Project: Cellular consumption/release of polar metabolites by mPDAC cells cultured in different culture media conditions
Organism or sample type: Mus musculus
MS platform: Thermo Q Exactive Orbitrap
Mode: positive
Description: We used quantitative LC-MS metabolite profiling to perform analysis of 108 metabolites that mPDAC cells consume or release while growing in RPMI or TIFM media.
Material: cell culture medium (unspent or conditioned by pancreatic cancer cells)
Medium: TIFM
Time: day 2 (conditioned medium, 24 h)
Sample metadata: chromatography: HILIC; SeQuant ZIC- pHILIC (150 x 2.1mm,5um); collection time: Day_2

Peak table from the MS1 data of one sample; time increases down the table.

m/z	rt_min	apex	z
197.097	14.04	5.9e4	-
236.114	14.04	4.6e4	-
74.024	14.04	4.2e4	-
358.201	14.06	3.8e5	1
152.130	14.06	2.7e5	-
169.095	14.06	1.7e5	-
231.070	14.06	1.4e5	-
212.085	14.06	9.2e4	-
132.066	14.06	7.2e4	-
315.159	14.06	5.2e4	-
753.776	14.06	5.1e4	-
236.074	14.06	4.8e4	-
190.958	14.06	4.8e4	-
662.506	14.06	4.8e4	-
481.017	14.06	4.4e4	-
159.564	14.06	4.2e4	-
129.103	14.08	8.0e5	-
84.081	14.08	4.0e5	-
191.077	14.08	3.3e5	-
148.111	14.08	2.4e5	-
160.181	14.08	7.5e4	-
225.091	14.08	4.9e4	-
364.222	14.10	7.0e4	-
335.017	14.10	5.5e4	-
182.082	14.10	4.1e4	-
164.137	14.10	4.1e4	-
234.078	14.12	5.3e5	-
147.121	14.12	1.2e5	-
147.130	14.12	1.1e5	-
130.091	14.12	1.1e5	-
363.047	14.12	5.8e4	-
154.131	14.12	5.6e4	-
175.116	14.12	5.5e4	-
250.052	14.12	5.1e4	-
251.136	14.12	5.1e4	-
130.093	14.12	4.8e4	-
359.165	14.12	4.7e4	-
155.118	14.12	4.3e4	-
198.124	14.12	3.9e4	-
523.461	14.12	3.8e4	-
147.118	14.14	1.7e5	-
130.092	14.14	9.0e4	-
135.103	14.14	7.5e4	-
147.094	14.14	7.4e4	-
129.076	14.14	5.9e4	-
191.103	14.14	5.5e4	-
147.100	14.14	5.1e4	-
469.017	14.14	4.9e4	-
136.097	14.14	4.4e4	-
147.128	14.16	5.0e4	-
131.084	14.16	4.7e4	-
438.380	14.16	4.2e4	-
256.176	14.16	3.9e4	-
147.108	14.18	1.8e5	-
138.059	14.18	4.5e4	-
266.135	14.20	9.2e4	-
104.067	14.20	4.5e4	-
284.198	14.22	4.0e4	-
212.087	14.32	6.7e4	-
405.200	14.32	6.3e4	-
104.075	14.32	5.0e4	-
189.098	14.34	5.4e4	-
253.192	14.34	4.2e4	-
375.939	14.36	5.6e4	-
74.079	14.40	2.4e5	-
274.995	14.40	7.1e4	-
553.807	14.40	6.7e4	-
234.919	14.40	6.5e4	-
378.902	14.40	5.1e4	-
177.128	14.40	4.6e4	-
186.149	14.40	4.4e4	-
76.030	14.42	5.3e4	-
204.124	14.46	1.8e5	-
173.137	14.46	1.5e5	-
100.076	14.46	5.4e4	-
400.245	14.48	1.7e5	-
159.509	14.48	7.9e4	-
176.104	14.48	7.5e4	-
181.077	14.50	1.1e5	-
76.031	14.50	1.1e5	-
335.050	14.50	1.0e5	-
75.070	14.50	9.7e4	-
341.076	14.50	8.9e4	-
138.067	14.50	6.8e4	-
418.895	14.50	6.7e4	-
115.973	14.50	6.5e4	-
156.139	14.50	5.6e4	-
82.647	14.50	4.9e4	-
600.851	14.50	4.1e4	-
181.111	14.52	3.2e5	-
159.503	14.52	1.8e5	-
638.026	14.52	1.5e5	-
144.928	14.52	1.1e5	-
181.074	14.52	1.0e5	-
294.448	14.52	9.6e4	-
159.563	14.52	7.6e4	-
469.806	14.52	6.9e4	-
121.901	14.52	6.8e4	-
133.820	14.52	6.7e4	-
181.169	14.54	3.1e5	-
163.129	14.54	2.0e5	-
159.505	14.54	1.9e5	-
293.223	14.54	7.4e4	-
753.868	14.54	7.3e4	-
452.882	14.54	6.4e4	-
85.261	14.54	6.1e4	-
165.625	14.54	5.6e4	-
109.809	14.54	5.1e4	-
115.981	14.54	4.3e4	-
179.133	14.56	4.6e5	-
259.117	14.56	2.4e5	-
159.447	14.56	1.1e5	-
865.305	14.56	9.4e4	-
152.945	14.56	7.6e4	-
184.731	14.56	7.1e4	-
146.713	14.56	6.8e4	-
167.086	14.56	6.5e4	-
85.231	14.56	5.9e4	-
86.032	14.56	5.1e4	-
78.099	14.56	4.5e4	-
104.427	14.58	8.0e4	-
166.065	14.58	7.8e4	-
232.648	14.58	7.6e4	-
411.562	14.58	7.5e4	-
79.115	14.58	7.4e4	-
117.451	14.58	6.9e4	-
103.087	14.58	6.1e4	-
123.886	14.58	5.0e4	-
74.243	14.58	4.7e4	-
181.115	14.60	8.5e5	-
181.126	14.60	6.8e5	-
168.139	14.60	2.2e5	-
90.092	14.60	1.1e5	-
173.118	14.60	1.0e5	-
130.108	14.60	1.0e5	-
149.337	14.60	9.6e4	-
523.470	14.60	9.5e4	-
662.519	14.60	9.3e4	-
119.328	14.60	8.8e4	-
273.961	14.60	6.4e4	-
88.778	14.60	6.3e4	-
109.254	14.60	6.0e4	-
90.042	14.60	5.8e4	-
86.420	14.60	4.7e4	-
74.249	14.60	4.3e4	-
159.507	14.62	2.3e5	-
865.330	14.62	1.3e5	-
159.566	14.62	1.3e5	-
424.001	14.62	9.4e4	-
92.482	14.62	9.1e4	-
98.847	14.62	9.0e4	-
128.709	14.62	8.3e4	-
151.097	14.62	7.3e4	-
85.224	14.62	7.1e4	-
134.111	14.62	7.1e4	-
485.011	14.62	6.2e4	-
81.207	14.62	6.2e4	-
75.805	14.62	5.1e4	-
175.120	14.64	8.9e5	1
182.146	14.64	5.9e5	-
203.121	14.64	4.9e5	-
638.039	14.64	1.8e5	-
90.089	14.64	1.7e5	-
392.228	14.64	1.4e5	-
216.328	14.64	9.5e4	-
188.444	14.64	9.4e4	-
221.040	14.64	9.2e4	-
586.856	14.64	9.1e4	-
384.586	14.64	8.7e4	-
94.785	14.64	8.1e4	-
108.151	14.64	7.9e4	-
98.002	14.64	6.2e4	-
395.814	14.64	6.0e4	-
102.889	14.64	5.9e4	-
225.103	14.66	2.8e5	-
136.146	14.66	1.2e5	-
271.362	14.66	1.1e5	-
662.506	14.66	1.1e5	-
168.776	14.66	1.1e5	-
294.445	14.66	1.1e5	-
350.413	14.66	9.8e4	-
469.813	14.66	8.9e4	-
250.890	14.66	8.9e4	-
256.783	14.66	8.7e4	-
264.963	14.66	8.6e4	-
162.562	14.66	8.4e4	-
165.626	14.66	8.0e4	-
109.809	14.66	7.7e4	-
89.217	14.66	7.6e4	-
541.366	14.66	7.4e4	-
237.908	14.66	7.2e4	-
115.618	14.66	6.9e4	-
144.157	14.66	6.8e4	-
130.864	14.66	6.5e4	-
99.431	14.66	6.5e4	-
320.607	14.66	6.0e4	-
71.804	14.66	5.7e4	-
152.033	14.66	5.2e4	-
85.242	14.66	5.1e4	-
80.151	14.66	5.0e4	-
74.079	14.68	7.5e5	-
181.154	14.68	5.5e5	-
121.088	14.68	3.4e5	-
310.238	14.68	1.3e5	-
753.779	14.68	1.2e5	-
118.090	14.68	7.7e4	-
98.840	14.68	7.5e4	-
287.220	14.68	7.0e4	-
93.018	14.68	6.2e4	-
181.164	14.70	8.5e5	-
173.118	14.70	1.1e5	-
133.074	14.70	9.7e4	-
97.534	14.70	8.5e4	-
245.197	14.70	7.6e4	-
213.095	14.70	7.6e4	-
312.402	14.70	7.4e4	-
104.073	14.70	6.6e4	-
81.563	14.70	6.5e4	-
155.740	14.70	6.2e4	-
115.993	14.70	6.0e4	-
74.852	14.70	5.5e4	-
88.810	14.70	5.4e4	-
523.457	14.72	1.1e5	-
92.483	14.72	8.6e4	-
98.836	14.72	8.2e4	-
74.230	14.72	6.5e4	-
119.963	14.72	5.6e4	-
73.611	14.72	4.7e4	-
350.419	14.74	8.3e4	-
211.764	14.74	7.7e4	-
115.966	14.74	7.7e4	-
74.250	14.74	6.1e4	-
83.061	14.76	8.4e5	-
181.161	14.76	6.0e5	-
161.096	14.76	1.4e5	-
181.193	14.76	1.0e5	-
159.563	14.76	1.0e5	-
341.054	14.76	8.8e4	-
85.219	14.76	8.2e4	-
167.065	14.76	7.8e4	-
107.608	14.76	6.7e4	-
85.220	14.76	5.2e4	-
181.121	14.78	3.9e5	-
424.009	14.78	2.2e5	-
181.172	14.78	2.1e5	-
184.731	14.78	7.3e4	-
139.051	14.78	7.1e4	-
506.440	14.78	5.6e4	-
336.327	14.78	5.6e4	-
384.323	14.80	9.9e4	-
138.059	14.80	7.9e4	-
138.048	14.80	5.9e4	-
113.241	14.80	5.5e4	-
74.231	14.80	5.4e4	-
121.251	14.82	4.0e4	-
157.081	14.84	1.1e5	-
224.290	14.84	5.0e4	-
131.163	14.84	4.0e4	-
134.101	14.86	5.3e4	-
172.097	14.88	1.0e5	-
469.807	14.88	4.8e4	-
865.326	14.90	6.0e4	-
213.095	14.94	5.6e4	-
274.937	14.94	4.3e4	-
159.504	14.96	6.4e4	-
293.223	14.98	5.7e4	-
523.468	14.98	4.3e4	-
424.004	15.00	9.7e4	-
753.803	15.00	4.6e4	-
119.082	15.00	4.1e4	-
159.511	15.06	4.6e4	-
638.043	15.08	5.7e4	-
189.135	15.12	5.6e4	-
638.030	15.14	4.9e4	-
133.061	15.16	3.9e4	-
128.954	15.26	5.3e5	-
159.508	15.28	4.3e4	-
130.098	15.40	8.0e4	-
259.171	15.42	7.7e4	-
159.509	15.48	4.1e4	-
104.067	15.51	4.4e4	-
139.051	15.69	5.7e4	-
139.051	15.83	5.4e4	-
284.871	15.85	5.7e4	-
274.960	15.87	8.8e4	-
257.934	15.89	2.2e5	-
262.889	15.89	7.8e4	-
279.916	15.91	5.3e4	-
337.900	15.91	5.2e4	-
104.067	15.91	4.8e4	-
325.897	15.93	4.2e4	-
200.129	16.03	5.9e4	-
213.095	16.07	4.3e4	-
139.051	16.17	4.2e4	-
261.122	16.21	5.8e5	-
104.074	16.23	9.4e4	-
351.938	16.34	1.3e5	-
302.148	16.34	1.2e5	-
274.995	16.34	9.0e4	-
346.983	16.36	9.6e4	-
143.040	16.46	2.3e5	-
197.018	16.46	1.3e5	-
